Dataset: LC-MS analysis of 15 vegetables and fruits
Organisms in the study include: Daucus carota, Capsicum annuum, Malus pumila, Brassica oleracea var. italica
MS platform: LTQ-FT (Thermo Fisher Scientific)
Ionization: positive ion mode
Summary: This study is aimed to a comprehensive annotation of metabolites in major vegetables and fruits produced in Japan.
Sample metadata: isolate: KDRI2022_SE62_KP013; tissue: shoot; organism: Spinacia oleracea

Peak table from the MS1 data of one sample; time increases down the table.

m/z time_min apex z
538.126 26.54 2.0e5 -
453.233 27.07 2.4e5 1
698.332 29.03 3.3e5 1
717.299 29.09 5.1e5 -
750.204 29.16 2.6e5 -
671.962 29.16 1.9e5 -
166.086 29.23 2.9e6 1
207.112 29.23 7.1e5 -
673.220 29.23 3.6e5 -
331.165 29.23 3.5e5 1
677.019 29.23 3.4e5 -
614.737 29.23 2.9e5 -
747.090 29.23 2.1e5 -
685.279 29.23 2.0e5 -
534.217 29.42 3.5e5 1
816.406 29.42 2.0e5 -
384.114 29.55 4.3e5 1
651.451 29.55 3.3e5 -
651.250 29.55 2.6e5 -
651.651 29.55 2.5e5 -
516.229 30.17 2.0e5 1
530.269 31.81 2.3e5 2
298.096 32.79 7.1e5 1
336.816 32.79 3.3e5 3
460.090 32.79 2.1e5 1
346.160 32.86 3.5e5 3
965.275 33.72 3.9e5 -
677.019 33.91 2.6e5 -
675.747 33.91 2.3e5 -
673.218 33.91 2.3e5 -
205.097 33.97 7.1e6 1
409.186 33.97 4.4e6 1
188.070 33.97 2.1e6 1
246.123 33.97 4.4e5 1
667.850 34.03 2.2e5 2
593.196 34.09 5.3e5 1
905.353 34.09 2.6e5 1
633.514 34.25 1.4e6 -
633.715 34.25 1.3e6 -
633.915 34.25 9.2e5 -
633.314 34.25 8.1e5 1
634.116 34.25 5.1e5 -
791.891 34.25 4.6e5 -
792.141 34.25 3.2e5 -
369.165 34.49 2.3e5 1
791.293 34.84 2.2e5 -
657.166 35.04 3.7e5 -
288.134 35.22 3.1e5 1
633.667 35.22 2.1e5 -
268.081 35.39 2.9e5 1
833.234 35.46 6.2e5 1
369.165 35.69 2.5e5 -
457.111 35.79 2.5e5 1
295.129 35.79 2.1e5 -
340.828 35.93 5.3e6 3
331.484 35.93 5.0e6 3
496.723 35.93 3.0e6 2
510.739 35.93 2.9e6 2
461.205 35.93 8.0e5 2
951.262 36.13 3.2e5 -
1048.385 36.29 1.0e7 3
787.041 36.29 1.6e6 1
786.790 36.29 1.2e6 2
786.540 36.29 8.1e5 -
787.540 36.29 7.4e5 -
1157.088 36.29 5.4e5 3
677.018 36.29 3.3e5 -
675.749 36.29 2.8e5 -
482.199 36.43 2.0e5 -
344.134 36.50 2.8e5 -
1029.378 36.80 8.6e5 3
819.218 36.80 2.6e5 -
1067.472 37.22 9.7e5 -
1067.804 37.22 9.0e5 -
1068.137 37.22 6.1e5 -
1043.054 37.30 9.3e6 3
783.042 37.30 9.4e5 2
782.792 37.30 6.8e5 2
782.540 37.30 5.0e5 -
677.019 37.30 2.5e5 -
614.738 37.30 2.3e5 -
612.644 37.30 2.3e5 -
750.201 37.30 2.2e5 -
675.750 37.30 2.2e5 -
1097.301 37.46 3.9e5 -
521.186 37.46 3.7e5 -
965.273 37.52 4.6e5 1
1082.065 37.52 3.7e5 1
803.223 37.52 3.0e5 -
995.269 37.61 2.8e5 1
420.186 37.61 2.6e5 1
1127.307 37.64 3.0e6 1
374.144 37.69 2.2e5 1
1024.046 37.75 4.4e5 3
1068.732 37.93 2.0e5 -
1001.374 38.09 1.7e6 3
491.176 38.09 3.6e5 1
302.123 38.09 2.6e5 1
1020.379 38.26 2.5e6 -
1019.379 38.26 1.9e6 3
1020.714 38.26 1.5e6 -
819.220 38.26 3.3e5 -
469.191 38.34 4.0e5 -
982.364 38.42 7.2e6 3
963.693 38.42 8.8e5 -
1474.053 38.42 7.9e5 -
789.208 38.50 2.8e7 1
657.166 38.50 1.8e6 1
333.060 38.50 8.5e5 -
280.154 38.50 2.1e5 -
673.217 38.58 2.7e5 -
675.750 38.58 2.6e5 -
614.740 38.58 2.2e5 -
1000.371 38.65 9.2e6 3
1006.056 38.65 2.0e5 3
1154.425 38.73 3.9e5 -
461.165 38.81 9.9e5 -
1127.307 38.81 3.6e5 -
478.192 38.81 2.1e5 -
995.267 38.87 1.1e6 1
418.203 38.91 2.7e5 2
325.139 39.02 2.6e5 1
1141.324 39.10 2.6e6 1
1009.282 39.10 3.9e5 1
387.201 39.14 3.2e5 1
947.342 39.18 2.0e5 3
1005.713 39.26 3.2e5 3
497.311 39.36 2.2e5 1
563.233 39.52 9.1e5 1
1009.283 39.52 4.1e5 1
906.632 39.59 2.3e6 1
906.382 39.59 2.0e6 2
907.133 39.59 1.2e6 -
906.132 39.59 1.1e6 -
1127.310 39.59 3.3e5 1
895.631 39.68 5.6e5 2
895.881 39.68 5.5e5 -
895.379 39.68 2.9e5 -
353.144 39.76 3.9e5 1
335.134 39.76 2.3e5 1
370.171 39.76 2.1e5 -
503.249 39.85 3.2e5 -
1111.312 39.85 2.2e5 1
307.121 39.85 2.0e5 1
874.372 39.93 1.2e6 2
874.122 39.93 1.1e6 2
863.621 39.93 7.5e5 2
873.873 39.93 6.9e5 -
863.371 39.93 6.6e5 2
863.120 39.93 3.4e5 -
443.298 40.02 5.8e5 -
1141.326 40.02 3.7e5 1
697.293 40.02 2.2e5 -
773.214 40.09 4.0e6 1
641.171 40.09 3.6e5 1
625.359 40.09 3.5e5 -
589.193 40.28 2.6e5 1
803.224 40.35 3.1e7 1
671.183 40.35 2.6e6 1
347.076 40.35 1.2e6 1
935.268 40.35 6.8e5 1
657.167 40.53 7.3e6 1
475.181 40.67 2.1e5 1
685.161 40.76 4.4e5 1
1141.325 40.76 4.0e5 1
569.321 40.82 3.9e5 2
1009.282 40.86 3.3e6 1
643.369 40.86 6.7e5 1
445.134 41.05 6.6e5 1
607.202 41.05 5.4e5 1
751.244 41.10 1.2e6 1
279.170 41.15 2.1e5 1
511.327 41.22 8.1e5 1
475.305 41.22 3.1e5 1
493.316 41.22 2.9e5 1
633.239 41.22 2.0e5 1
884.897 41.29 1.1e6 2
884.647 41.29 9.6e5 2
884.397 41.29 5.4e5 -
995.267 41.38 2.2e5 -
974.426 41.46 1.9e6 2
974.175 41.46 1.5e6 2
973.925 41.46 7.0e5 -
1048.438 41.46 2.8e5 -
519.208 41.54 1.7e6 1
681.261 41.54 3.6e5 1
698.287 41.54 3.5e5 -
722.339 41.54 2.6e5 1
412.218 41.62 4.7e5 1
467.158 41.62 3.3e5 -
753.452 41.66 3.8e5 1
935.246 41.70 1.3e7 1
803.204 41.70 8.8e5 1
942.166 41.73 4.6e5 2
941.917 41.73 3.8e5 2
793.343 41.81 3.6e5 1
873.267 41.81 2.8e5 1
807.356 41.96 1.1e6 1
867.611 41.96 2.2e5 -
867.362 41.96 2.2e5 -
509.093 42.01 2.5e5 1
965.255 42.06 5.6e6 1
833.215 42.06 5.0e5 1
403.216 42.11 4.7e5 -
599.198 42.19 2.5e5 1
633.240 42.23 2.6e5 1
935.246 42.27 2.0e7 1
803.204 42.27 1.1e6 1
309.097 42.27 2.7e5 1
289.165 42.32 8.4e5 1
496.276 42.32 2.2e5 1
468.244 42.37 3.2e5 1
627.156 42.41 3.9e5 1
1201.387 42.41 3.6e5 1
839.335 42.52 3.1e5 -
641.172 42.57 3.2e5 1
493.316 42.62 6.9e5 1
994.690 42.62 5.0e5 -
475.305 42.62 4.6e5 1
511.326 42.62 4.3e5 1
994.440 42.62 3.9e5 2
995.176 42.62 2.7e5 -
965.256 42.75 2.1e7 1
833.215 42.75 1.3e6 1
983.938 42.75 6.6e5 2
983.689 42.75 5.1e5 2
339.107 42.75 3.5e5 1
983.438 42.75 2.8e5 -
333.061 42.75 2.0e5 -
633.201 42.75 2.0e5 -
969.427 42.82 5.0e6 2
969.175 42.82 4.5e6 2
968.928 42.82 2.2e6 -
1292.235 42.82 7.4e5 -
1292.570 42.82 6.5e5 -
1291.909 42.82 6.4e5 1
837.247 42.90 7.4e5 1
347.076 42.90 3.8e5 -
677.021 42.90 2.0e5 -
671.182 42.98 1.2e7 1
958.675 42.98 5.7e6 2
958.425 42.98 4.8e6 2
958.175 42.98 2.5e6 -
1277.567 42.98 8.3e5 3
295.092 42.98 2.3e5 -
937.166 43.13 3.5e6 2
936.915 43.13 2.9e6 2
649.234 43.13 1.7e6 1
936.665 43.13 1.5e6 -
473.202 43.13 6.6e5 -
1249.220 43.13 4.5e5 -
666.261 43.13 4.1e5 1
926.415 43.21 6.3e6 2
926.164 43.21 5.6e6 2
925.913 43.21 2.9e6 -
1234.541 43.21 8.9e5 -
1235.897 43.21 3.4e5 -
1203.851 43.29 2.4e5 -
949.261 43.43 6.5e6 1
817.220 43.47 5.0e5 1
1215.402 43.54 3.0e5 1
1009.282 43.59 5.4e5 1
979.272 43.65 3.9e6 1
519.208 43.65 5.9e5 1
847.231 43.65 5.1e5 1
481.316 43.77 1.9e7 1
463.305 43.77 1.0e7 1
445.294 43.77 8.1e6 1
943.614 43.77 6.0e6 1
961.624 43.77 4.9e6 1
925.605 43.77 3.9e6 1
427.284 43.77 1.6e6 1
907.594 43.77 9.7e5 1
347.221 43.77 8.1e5 1
522.342 43.77 5.6e5 1
526.374 43.77 5.5e5 1
931.389 43.77 3.3e5 2
889.583 43.77 3.3e5 1
931.139 43.77 2.7e5 2
504.332 43.77 2.4e5 1
677.020 43.77 2.3e5 -
1240.844 43.77 2.2e5 3
949.261 43.90 1.1e7 1
817.219 43.90 1.0e6 1
919.251 43.90 3.1e5 1
841.349 43.99 4.5e5 1
542.370 43.99 2.3e5 1
801.207 43.99 2.1e5 1
839.336 43.99 2.0e5 1
497.311 44.06 1.9e6 1
479.300 44.06 1.6e6 1
461.290 44.06 6.9e5 1
443.279 44.06 2.0e5 -
757.182 44.14 3.0e5 -
1069.342 44.21 3.8e5 1
415.216 44.25 3.3e5 2
979.270 44.31 2.1e7 1
847.231 44.31 1.7e6 1
339.107 44.31 4.5e5 1
347.076 44.31 3.3e5 1
633.203 44.31 2.8e5 1
1111.316 44.31 2.5e5 -
491.301 44.52 2.5e5 1
841.350 44.58 2.8e6 1
495.113 44.69 4.7e5 1
609.363 44.69 3.0e5 1
641.172 44.74 2.5e5 1
951.379 44.74 2.3e5 -
949.908 44.74 2.3e5 2
1267.497 44.74 2.1e5 3
962.665 44.79 1.0e6 1
252.086 44.79 9.5e5 1
962.414 44.79 8.4e5 2
963.165 44.79 5.8e5 -
1282.553 44.79 2.6e5 3
951.133 44.79 2.5e5 2
935.246 44.79 2.5e5 1
949.657 44.79 2.3e5 2
803.202 44.87 4.3e6 1
455.191 44.95 2.6e5 1
965.256 45.00 6.1e5 1
695.295 45.00 3.0e5 1
930.404 45.06 1.1e6 2
930.153 45.06 9.4e5 2
457.207 45.06 8.6e5 1
860.856 45.06 5.4e5 2
929.903 45.06 4.9e5 -
860.605 45.06 4.5e5 2
492.244 45.06 3.6e5 1
1239.534 45.06 2.5e5 3
860.355 45.14 2.6e5 -
833.214 45.30 1.2e7 1
339.107 45.30 2.0e5 1
677.284 45.36 2.5e5 1
1091.493 45.42 2.9e5 1
1089.533 45.42 2.0e5 -
839.335 45.50 9.2e5 1
519.207 45.50 2.8e5 1
589.192 45.73 2.8e6 1
624.229 45.73 4.7e5 1
559.181 45.73 3.4e5 1
1281.579 45.80 4.1e5 1
827.404 45.80 2.3e5 -
1083.358 45.86 7.8e5 1
519.332 45.86 7.4e5 1
841.424 45.86 5.0e5 -
473.326 45.86 4.9e5 1
695.363 45.86 4.7e5 1
501.321 45.86 3.7e5 1
665.389 45.86 2.7e5 1
1149.536 45.86 2.3e5 1
677.351 45.86 2.3e5 1
455.315 45.86 2.2e5 1
979.272 45.92 1.0e6 1
889.117 45.92 5.7e5 2
888.868 45.92 4.9e5 2
888.617 45.92 2.5e5 -
949.261 45.92 2.3e5 1
769.400 45.97 3.6e5 1
751.391 45.97 3.1e5 1
963.241 46.03 2.2e5 -
609.218 46.07 4.1e5 1
856.857 46.23 2.9e6 2
856.607 46.23 2.6e6 2
856.357 46.23 1.3e6 -
1142.141 46.23 5.9e5 -
1141.809 46.23 5.9e5 1
1142.474 46.23 5.2e5 -
841.347 46.23 2.6e5 -
927.365 46.23 2.4e5 -
495.332 46.32 1.1e6 1
459.310 46.32 1.1e6 1
477.321 46.32 9.4e5 1
693.277 46.32 5.6e5 1
467.158 46.32 3.9e5 1
441.300 46.32 2.4e5 1
1177.494 46.40 3.2e5 1
778.365 46.40 2.2e5 -
509.129 46.47 4.2e5 1
592.203 46.53 4.0e5 1
448.217 46.59 3.3e5 1
269.138 46.59 3.3e5 1
721.280 46.64 2.0e6 1
538.218 46.64 8.1e5 1
861.374 46.64 2.4e5 1
291.097 46.77 7.2e6 1
581.188 46.77 2.0e6 1
763.291 46.77 7.0e5 1
473.202 46.77 4.4e5 1
245.092 46.77 3.8e5 1
490.228 46.80 3.1e5 1
455.191 46.80 2.2e5 -
1177.496 46.95 3.0e5 1
817.219 47.00 6.3e6 1
755.239 47.06 2.7e5 1
668.366 47.23 5.0e5 -
777.346 47.23 3.0e5 1
837.394 47.29 2.6e5 1
855.405 47.29 2.6e5 1
791.363 47.35 8.1e5 1
